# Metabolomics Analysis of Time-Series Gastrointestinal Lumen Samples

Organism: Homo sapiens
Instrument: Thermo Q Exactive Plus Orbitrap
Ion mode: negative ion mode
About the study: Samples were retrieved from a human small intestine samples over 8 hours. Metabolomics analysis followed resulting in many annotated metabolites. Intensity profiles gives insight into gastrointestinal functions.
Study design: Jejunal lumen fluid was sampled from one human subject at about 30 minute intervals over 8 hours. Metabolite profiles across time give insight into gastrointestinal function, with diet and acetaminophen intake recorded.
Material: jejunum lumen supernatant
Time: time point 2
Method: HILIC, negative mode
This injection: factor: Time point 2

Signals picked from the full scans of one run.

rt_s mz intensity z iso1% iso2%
359 374.211 1.6e5 1 19 -
359 97.003 8.0e4 - - -
359 140.984 1.4e5 - - -
359 114.029 5.7e4 - - -
360 142.024 4.8e5 - - -
360 140.009 2.3e5 - - -
360 285.995 8.9e4 - - -
360 325.935 5.8e4 - - -
360 97.003 9.8e4 - - -
360 102.947 9.7e4 - - -
360 250.018 1.1e5 - - -
361 116.927 4.8e5 - - -
361 97.003 1.1e5 - - -
361 84.007 1.1e5 - - -
362 116.927 4.8e5 - - -
362 342.239 1.4e5 1 20 -
362 140.984 1.4e5 - - -
362 115.919 1.3e5 - - -
362 129.018 6.7e4 - - -
363 146.937 2.7e5 - - -
363 115.919 1.3e5 - - -
363 389.086 5.4e4 - - -
363 116.927 4.8e5 - - -
364 140.984 1.4e5 - - -
364 94.979 1.5e5 - - -
364 129.018 5.8e4 - - -
364 358.090 5.6e4 - - -
365 399.260 6.4e4 1 19 -
365 138.859 6.2e4 - - -
365 129.018 6.2e4 - - -
365 146.937 2.4e5 - - -
365 136.861 3.3e5 - - -
366 94.979 2.7e5 - - -
366 181.035 1.2e5 - - -
366 442.210 6.5e4 1 18 -
366 340.223 5.9e4 1 19 -
366 474.202 8.8e4 1 29 -
366 115.919 1.2e5 - - -
367 376.223 4.1e5 1 25 3
367 84.007 9.7e4 - - -
